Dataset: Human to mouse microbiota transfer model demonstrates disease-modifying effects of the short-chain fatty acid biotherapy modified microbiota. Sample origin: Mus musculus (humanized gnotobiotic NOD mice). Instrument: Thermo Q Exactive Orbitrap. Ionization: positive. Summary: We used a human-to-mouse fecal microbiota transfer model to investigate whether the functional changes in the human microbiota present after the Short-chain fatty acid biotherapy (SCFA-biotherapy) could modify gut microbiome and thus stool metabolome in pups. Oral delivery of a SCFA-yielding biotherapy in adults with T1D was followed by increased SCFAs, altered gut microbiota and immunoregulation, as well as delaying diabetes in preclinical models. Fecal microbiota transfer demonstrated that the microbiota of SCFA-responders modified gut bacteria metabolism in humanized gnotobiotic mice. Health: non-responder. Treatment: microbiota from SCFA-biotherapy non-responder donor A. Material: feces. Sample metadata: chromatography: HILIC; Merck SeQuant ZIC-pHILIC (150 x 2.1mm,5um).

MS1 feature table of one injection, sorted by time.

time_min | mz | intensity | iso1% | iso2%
3.47 | 282.280 | 3.6e6 | 21 | -
3.47 | 357.301 | 2.2e6 | - | -
3.47 | 378.266 | 1.6e6 | - | -
3.47 | 301.275 | 1.2e6 | - | -
3.49 | 304.249 | 5.1e6 | - | -
3.49 | 327.233 | 3.3e6 | - | -
3.49 | 362.270 | 2.5e6 | - | -
3.49 | 377.268 | 2.3e6 | - | -
3.49 | 471.274 | 1.8e6 | - | -
3.49 | 271.228 | 1.7e6 | - | -
3.49 | 245.227 | 1.6e6 | - | -
3.49 | 538.290 | 1.6e6 | - | -
3.49 | 265.253 | 1.4e6 | - | -
3.49 | 441.301 | 1.3e6 | - | -
3.49 | 579.319 | 1.2e6 | - | -
3.50 | 312.254 | 2.9e6 | - | -
3.50 | 199.170 | 2.1e6 | - | -
3.52 | 394.293 | 3.2e6 | - | -
3.52 | 946.529 | 2.9e6 | 65 | -
3.52 | 871.526 | 1.9e6 | - | -
3.53 | 324.290 | 2.3e6 | - | -
3.53 | 598.333 | 2.2e6 | 30 | -
3.53 | 305.249 | 1.9e6 | - | -
3.53 | 525.313 | 1.8e6 | - | -
3.53 | 849.475 | 1.6e6 | - | -
3.53 | 569.335 | 1.5e6 | - | -
3.53 | 441.263 | 1.2e6 | - | -
3.55 | 488.276 | 5.7e6 | 31 | -
3.55 | 293.212 | 5.5e6 | - | -
3.55 | 296.231 | 4.1e6 | - | -
3.55 | 279.159 | 2.6e6 | - | -
3.55 | 388.307 | 2.2e6 | - | -
3.55 | 331.267 | 1.8e6 | - | -
3.55 | 376.260 | 1.8e6 | - | -
3.55 | 301.217 | 1.2e6 | - | -
3.55 | 455.316 | 1.2e6 | - | -
3.56 | 351.253 | 4.1e6 | - | -
3.56 | 853.494 | 3.7e6 | - | -
3.56 | 695.308 | 2.9e6 | - | -
3.56 | 590.392 | 2.1e6 | - | -
3.56 | 526.314 | 1.7e6 | - | -
3.56 | 371.279 | 1.5e6 | - | -
3.56 | 269.212 | 1.2e6 | - | -
3.56 | 614.309 | 1.2e6 | - | -
3.58 | 597.329 | 5.0e6 | - | -
3.58 | 870.522 | 4.0e6 | - | -
3.58 | 545.335 | 3.3e6 | 41 | -
3.58 | 415.212 | 2.1e6 | - | -
3.58 | 552.267 | 1.8e6 | 40 | -
3.58 | 475.342 | 1.6e6 | - | -
3.58 | 433.241 | 1.5e6 | - | -
3.58 | 325.238 | 1.4e6 | - | -
3.58 | 485.315 | 1.2e6 | - | -
3.58 | 401.291 | 1.2e6 | - | -
3.59 | 367.248 | 1.2e6 | - | -
3.61 | 460.244 | 1.3e6 | - | -
3.61 | 294.215 | 1.2e6 | - | -
3.62 | 510.271 | 1.6e6 | - | -
3.62 | 275.201 | 1.5e6 | - | -
3.62 | 602.310 | 1.4e6 | - | -
3.62 | 109.101 | 1.2e6 | - | -
3.64 | 527.286 | 1.5e6 | - | -
3.64 | 417.298 | 1.4e6 | - | -
3.64 | 352.255 | 1.2e6 | - | -
3.64 | 568.260 | 1.2e6 | - | -
3.65 | 261.222 | 2.8e6 | - | -
3.65 | 555.282 | 2.4e6 | - | -
3.65 | 519.318 | 1.9e6 | - | -
3.65 | 369.263 | 1.8e6 | - | -
3.65 | 489.243 | 1.4e6 | - | -
3.67 | 149.024 | 2.0e6 | - | -
3.67 | 247.082 | 1.5e6 | - | -
3.67 | 503.323 | 1.5e6 | - | -
3.67 | 319.227 | 1.2e6 | - | -
3.68 | 543.282 | 3.7e6 | - | -
3.68 | 514.292 | 3.1e6 | - | -
3.68 | 334.296 | 2.1e6 | 28 | -
3.68 | 501.307 | 1.7e6 | - | -
3.68 | 457.335 | 1.7e6 | - | -
3.68 | 404.302 | 1.3e6 | - | -
3.68 | 269.175 | 1.2e6 | - | -
3.70 | 432.239 | 5.3e6 | - | -
3.70 | 488.240 | 4.5e6 | - | -
3.70 | 466.229 | 2.4e6 | - | -
3.70 | 328.250 | 1.7e6 | - | -
3.70 | 436.272 | 1.5e6 | - | -
3.70 | 392.254 | 1.5e6 | - | -
3.70 | 159.066 | 1.3e6 | - | -
3.71 | 547.351 | 2.8e6 | - | -
3.71 | 548.352 | 1.7e6 | - | -
3.71 | 883.412 | 1.6e6 | - | -
3.71 | 458.229 | 1.4e6 | - | -
3.71 | 431.314 | 1.2e6 | - | -
3.73 | 236.113 | 4.7e6 | - | -
3.73 | 505.339 | 1.6e6 | - | -
3.74 | 313.238 | 5.2e6 | 22 | -
3.74 | 491.296 | 3.5e6 | 29 | -
3.74 | 502.353 | 2.5e6 | - | -
3.74 | 509.292 | 1.3e6 | - | -
3.74 | 177.055 | 1.2e6 | - | -
3.76 | 702.408 | 2.0e6 | - | -
3.76 | 536.345 | 2.0e6 | - | -
3.76 | 476.239 | 1.2e6 | - | -
3.78 | 557.297 | 3.2e6 | - | -
3.78 | 323.259 | 2.5e6 | - | -
3.78 | 477.307 | 2.5e6 | - | -
3.78 | 647.510 | 1.5e6 | 50 | -
3.78 | 551.307 | 1.4e6 | - | -
3.78 | 343.228 | 1.4e6 | - | -
3.78 | 517.302 | 1.3e6 | - | -
3.81 | 268.228 | 2.7e6 | - | -
3.81 | 541.267 | 2.5e6 | 37 | -
3.81 | 498.283 | 1.3e6 | - | -
3.82 | 319.191 | 2.6e6 | - | -
3.82 | 337.237 | 1.9e6 | - | -
3.82 | 396.275 | 1.5e6 | - | -
3.84 | 443.322 | 2.3e6 | - | -
3.84 | 287.222 | 2.0e6 | - | -
3.84 | 633.352 | 1.8e6 | - | -
3.84 | 559.313 | 1.6e6 | - | -
3.87 | 521.340 | 1.7e6 | - | -
3.88 | 504.370 | 3.7e6 | 27 | -
3.88 | 358.271 | 2.9e6 | - | -
3.88 | 228.196 | 1.8e6 | - | -
3.90 | 489.309 | 3.8e6 | - | -
3.90 | 561.293 | 3.6e6 | - | -
3.90 | 394.260 | 1.4e6 | - | -
3.91 | 378.239 | 2.6e6 | - | -
3.91 | 158.154 | 2.4e6 | - | -
3.93 | 462.260 | 2.3e6 | - | -
3.93 | 523.360 | 1.5e6 | - | -
3.94 | 288.290 | 3.4e6 | - | -
3.94 | 484.268 | 2.0e6 | - | -
3.94 | 217.108 | 1.2e6 | - | -
3.94 | 309.279 | 1.2e6 | - | -
3.96 | 524.372 | 5.5e6 | - | -
3.96 | 380.191 | 3.6e6 | - | -
3.96 | 525.272 | 2.9e6 | 41 | -
3.96 | 363.166 | 2.3e6 | - | -
3.96 | 426.250 | 2.3e6 | - | -
3.96 | 429.307 | 1.5e6 | - | -
3.97 | 151.097 | 2.1e6 | - | -
3.97 | 307.264 | 2.0e6 | - | -
3.97 | 341.211 | 1.4e6 | - | -
3.99 | 392.218 | 2.7e6 | - | -
3.99 | 303.231 | 1.5e6 | - | -
3.99 | 289.238 | 1.3e6 | - | -
3.99 | 287.198 | 1.3e6 | - | -
3.99 | 316.155 | 1.3e6 | - | -
3.99 | 155.107 | 1.2e6 | - | -
4.00 | 353.208 | 1.4e6 | - | -
4.00 | 811.484 | 1.2e6 | - | -
4.02 | 253.217 | 1.3e6 | - | -
4.03 | 653.307 | 1.6e6 | - | -
4.05 | 374.230 | 2.2e6 | - | -
4.06 | 348.275 | 5.9e6 | - | -
4.06 | 439.358 | 4.6e6 | 36 | -
4.06 | 229.144 | 3.1e6 | - | -
4.06 | 408.312 | 2.9e6 | - | -
4.06 | 423.363 | 2.0e6 | - | -
4.06 | 321.243 | 1.7e6 | - | -
4.06 | 573.293 | 1.3e6 | - | -
4.08 | 344.257 | 4.1e6 | - | -
4.08 | 339.253 | 2.6e6 | - | -
4.08 | 163.133 | 2.5e6 | - | -
4.08 | 525.377 | 2.1e6 | - | -
4.08 | 357.263 | 2.0e6 | - | -
4.09 | 520.338 | 4.1e6 | - | -
4.09 | 391.286 | 2.8e6 | - | -
4.09 | 353.232 | 1.6e6 | - | -
4.09 | 363.195 | 1.6e6 | - | -
4.09 | 337.213 | 1.4e6 | - | -
4.11 | 333.264 | 4.7e6 | 21 | -
4.11 | 480.309 | 3.5e6 | - | -
4.11 | 478.255 | 2.4e6 | 40 | -
4.11 | 482.325 | 1.6e6 | - | -
4.11 | 349.277 | 1.6e6 | - | -
4.11 | 335.222 | 1.5e6 | - | -
4.11 | 651.295 | 1.2e6 | - | -
4.12 | 478.293 | 3.7e6 | - | -
4.12 | 415.292 | 2.5e6 | 33 | -
4.12 | 423.314 | 1.6e6 | - | -
4.12 | 331.247 | 1.3e6 | - | -
4.14 | 438.297 | 1.3e6 | - | -
4.14 | 361.238 | 1.2e6 | - | -
4.15 | 522.356 | 2.9e6 | - | -
4.15 | 456.299 | 2.0e6 | - | -
4.15 | 828.511 | 1.9e6 | - | -
4.15 | 388.271 | 1.5e6 | 40 | -
4.15 | 575.309 | 1.4e6 | - | -
4.17 | 492.235 | 1.9e6 | - | -
4.18 | 424.282 | 1.6e6 | - | -
4.18 | 479.295 | 1.4e6 | - | -
4.18 | 445.300 | 1.4e6 | - | -
4.20 | 446.237 | 4.3e6 | 25 | -
4.20 | 441.202 | 2.3e6 | - | -
4.20 | 452.276 | 1.3e6 | - | -
4.20 | 446.274 | 1.3e6 | - | -
4.21 | 473.363 | 1.7e6 | - | -
4.21 | 349.179 | 1.5e6 | - | -
4.21 | 459.383 | 1.5e6 | - | -
4.23 | 422.312 | 6.3e6 | - | -
4.23 | 341.269 | 2.6e6 | - | -
4.23 | 471.347 | 2.0e6 | - | -
4.23 | 414.155 | 1.8e6 | - | -
4.24 | 355.249 | 1.5e6 | - | -
4.24 | 476.306 | 1.2e6 | - | -
4.27 | 416.171 | 1.4e6 | - | -
4.30 | 412.270 | 3.0e6 | - | -
4.30 | 427.267 | 2.6e6 | - | -
4.30 | 599.373 | 2.5e6 | - | -
4.30 | 386.217 | 2.2e6 | - | -
4.30 | 180.102 | 2.1e6 | - | -
4.30 | 375.274 | 1.8e6 | - | -
4.30 | 680.518 | 1.6e6 | - | -
4.30 | 352.223 | 1.5e6 | - | -
4.32 | 361.295 | 1.9e6 | - | -
4.33 | 305.187 | 4.1e6 | - | -
4.33 | 411.330 | 3.5e6 | - | -
4.33 | 376.224 | 3.4e6 | - | -
4.33 | 700.425 | 2.8e6 | - | -
4.33 | 325.274 | 2.1e6 | - | -
4.33 | 423.316 | 1.6e6 | - | -
4.33 | 431.286 | 1.3e6 | - | -
4.33 | 343.284 | 1.3e6 | - | -
4.35 | 442.377 | 3.5e6 | - | -
4.35 | 442.282 | 2.6e6 | - | -
4.35 | 373.259 | 1.2e6 | - | -
4.36 | 385.213 | 3.2e6 | - | -
4.36 | 307.204 | 3.0e6 | - | -
4.36 | 410.255 | 2.2e6 | - | -
4.38 | 457.368 | 5.0e6 | 34 | -
4.38 | 330.239 | 3.7e6 | - | -
4.38 | 357.282 | 1.7e6 | - | -
4.38 | 505.267 | 1.5e6 | - | -
4.38 | 701.428 | 1.3e6 | - | -
4.39 | 487.342 | 1.7e6 | - | -
4.39 | 407.206 | 1.5e6 | - | -
4.41 | 651.361 | 2.7e6 | 40 | -
4.41 | 394.230 | 1.6e6 | - | -
4.42 | 377.232 | 2.7e6 | - | -
4.42 | 424.235 | 1.5e6 | - | -
4.42 | 534.333 | 1.2e6 | - | -
4.44 | 567.319 | 1.7e6 | - | -
4.45 | 285.182 | 2.4e6 | - | -
4.45 | 455.350 | 2.3e6 | - | -
4.47 | 362.211 | 1.4e6 | - | -
4.47 | 413.275 | 1.2e6 | - | -
4.47 | 481.313 | 1.2e6 | - | -
4.48 | 379.306 | 1.3e6 | - | -
4.48 | 408.241 | 1.3e6 | - | -
4.48 | 406.229 | 1.2e6 | - | -
4.50 | 442.245 | 2.6e6 | - | -
4.51 | 431.219 | 1.9e6 | - | -
4.51 | 413.252 | 1.7e6 | - | -
4.51 | 315.194 | 1.5e6 | - | -
4.51 | 584.312 | 1.2e6 | - | -
4.51 | 273.182 | 1.2e6 | - | -
4.53 | 604.307 | 1.5e6 | - | -
4.53 | 322.165 | 1.2e6 | - | -
4.54 | 430.281 | 2.1e6 | - | -
4.54 | 359.279 | 1.9e6 | - | -
4.54 | 404.171 | 1.5e6 | - | -
4.56 | 393.227 | 3.3e6 | - | -
4.56 | 533.332 | 3.1e6 | - | -
4.56 | 357.206 | 2.1e6 | - | -
4.56 | 464.241 | 1.3e6 | - | -
4.56 | 543.352 | 1.2e6 | - | -
4.56 | 265.097 | 1.2e6 | - | -
4.57 | 263.142 | 5.0e6 | - | -
4.57 | 444.260 | 3.8e6 | - | -
4.57 | 253.071 | 2.5e6 | - | -
4.57 | 444.296 | 2.1e6 | - | -
4.57 | 437.302 | 1.4e6 | - | -
4.57 | 300.202 | 1.3e6 | - | -
4.57 | 371.243 | 1.3e6 | - | -
4.60 | 306.134 | 6.3e6 | - | -
4.60 | 401.208 | 3.4e6 | 34 | -
4.60 | 409.222 | 2.4e6 | - | -
4.60 | 114.092 | 2.2e6 | - | -
4.60 | 394.150 | 1.4e6 | - | -
4.60 | 381.118 | 1.3e6 | - | -
4.62 | 377.290 | 3.0e6 | - | -
4.62 | 432.166 | 2.0e6 | 34 | -
4.62 | 255.087 | 1.6e6 | - | -
4.62 | 434.182 | 1.6e6 | - | -
4.62 | 593.332 | 1.5e6 | - | -
4.63 | 272.113 | 2.5e6 | - | -
4.63 | 362.124 | 1.9e6 | - | -
4.63 | 352.175 | 1.8e6 | - | -
4.63 | 408.212 | 1.5e6 | - | -
4.63 | 366.154 | 1.4e6 | - | -
4.63 | 425.216 | 1.2e6 | - | -
4.65 | 450.177 | 2.2e6 | - | -
4.67 | 448.282 | 3.8e6 | - | -
4.67 | 412.242 | 2.9e6 | - | -
4.67 | 351.216 | 2.5e6 | - | -
4.67 | 346.259 | 2.2e6 | - | -
4.67 | 443.286 | 1.2e6 | - | -
4.67 | 567.281 | 1.2e6 | - | -
4.68 | 436.269 | 5.6e6 | - | -
4.68 | 411.238 | 4.7e6 | - | -
4.68 | 402.249 | 3.2e6 | - | -
4.68 | 395.243 | 2.9e6 | - | -
4.68 | 434.256 | 2.9e6 | - | -
4.68 | 450.297 | 2.6e6 | - | -
4.68 | 466.292 | 2.4e6 | - | -
4.68 | 539.345 | 2.2e6 | - | -
4.68 | 404.265 | 1.9e6 | - | -
4.68 | 520.278 | 1.8e6 | - | -
4.68 | 582.349 | 1.5e6 | - | -
4.68 | 584.365 | 1.4e6 | - | -
4.68 | 521.297 | 1.4e6 | - | -
4.68 | 372.239 | 1.4e6 | - | -
4.70 | 621.314 | 5.6e6 | 45 | -
4.70 | 603.304 | 4.2e6 | - | -
4.70 | 510.329 | 3.5e6 | 25 | -
4.70 | 327.218 | 3.5e6 | - | -
4.70 | 375.216 | 3.4e6 | - | -
4.70 | 386.254 | 2.5e6 | - | -
4.70 | 329.232 | 1.7e6 | - | -
4.70 | 349.201 | 1.5e6 | - | -
4.70 | 195.139 | 1.5e6 | - | -
4.70 | 431.285 | 1.4e6 | - | -
4.70 | 385.220 | 1.4e6 | - | -
4.70 | 404.211 | 1.4e6 | - | -
4.70 | 565.354 | 1.3e6 | - | -
4.70 | 555.340 | 1.2e6 | - | -
4.70 | 666.879 | 1.2e6 | 83 | -
4.71 | 518.350 | 3.0e6 | - | -
4.71 | 349.259 | 1.9e6 | - | -
4.71 | 586.343 | 1.4e6 | - | -
4.71 | 561.330 | 1.3e6 | - | -
4.71 | 384.239 | 1.2e6 | - | -
4.73 | 410.225 | 1.4e6 | - | -
4.82 | 350.208 | 2.5e6 | - | -
4.82 | 477.273 | 2.2e6 | - | -
4.82 | 346.234 | 1.8e6 | - | -
4.82 | 342.240 | 1.8e6 | - | -
4.82 | 324.218 | 1.7e6 | - | -
4.82 | 333.207 | 1.7e6 | - | -
4.82 | 299.161 | 1.5e6 | - | -
4.83 | 277.129 | 5.2e6 | - | -
4.83 | 316.224 | 4.6e6 | 20 | -
4.83 | 364.190 | 2.9e6 | - | -
4.83 | 339.194 | 2.5e6 | - | -
4.83 | 373.199 | 2.5e6 | - | -
4.83 | 635.341 | 2.3e6 | - | -
4.83 | 348.193 | 2.1e6 | - | -
4.83 | 387.261 | 2.1e6 | - | -
4.83 | 313.177 | 2.0e6 | - | -
4.83 | 369.228 | 1.9e6 | - | -
4.83 | 194.118 | 1.8e6 | - | -
4.83 | 388.188 | 1.7e6 | - | -
4.83 | 407.237 | 1.7e6 | - | -
4.83 | 427.233 | 1.6e6 | - | -
4.83 | 380.218 | 1.5e6 | - | -
4.83 | 447.177 | 1.3e6 | - | -
4.83 | 297.128 | 1.3e6 | - | -
4.83 | 432.217 | 1.3e6 | - | -
4.83 | 417.272 | 1.2e6 | - | -
4.85 | 265.155 | 5.5e6 | - | -
4.85 | 292.213 | 2.9e6 | - | -
4.85 | 349.259 | 2.8e6 | - | -
4.85 | 328.223 | 2.5e6 | - | -
4.85 | 191.092 | 2.1e6 | - | -
4.85 | 430.269 | 2.1e6 | - | -
4.85 | 367.211 | 1.8e6 | - | -
4.85 | 251.164 | 1.8e6 | - | -
4.85 | 403.255 | 1.8e6 | - | -
4.85 | 289.179 | 1.8e6 | - | -
4.85 | 343.212 | 1.7e6 | - | -
4.85 | 323.198 | 1.7e6 | - | -
4.85 | 319.166 | 1.6e6 | - | -
4.85 | 294.155 | 1.4e6 | - | -
4.85 | 318.182 | 1.3e6 | - | -
4.85 | 345.203 | 1.3e6 | - | -
4.85 | 376.187 | 1.3e6 | - | -
4.85 | 324.193 | 1.2e6 | - | -
4.85 | 86.097 | 1.2e6 | - | -
4.86 | 391.210 | 5.2e6 | - | -
4.86 | 373.246 | 4.2e6 | - | -
4.86 | 311.222 | 4.0e6 | 20 | -
4.86 | 332.219 | 3.5e6 | - | -
4.86 | 291.196 | 3.5e6 | - | -
4.86 | 336.193 | 3.2e6 | - | -
4.86 | 326.173 | 3.1e6 | - | -
4.86 | 446.275 | 2.9e6 | - | -
4.86 | 425.192 | 2.9e6 | - | -
4.86 | 283.166 | 2.6e6 | - | -
4.86 | 364.270 | 2.6e6 | - | -
4.86 | 382.246 | 2.4e6 | - | -
4.86 | 360.238 | 2.2e6 | - | -
4.86 | 325.201 | 2.2e6 | - | -
4.86 | 307.166 | 2.0e6 | - | -
4.86 | 227.128 | 1.9e6 | - | -
4.86 | 573.327 | 1.9e6 | - | -
4.86 | 303.137 | 1.8e6 | - | -
4.86 | 333.157 | 1.8e6 | - | -
4.86 | 496.306 | 1.7e6 | - | -
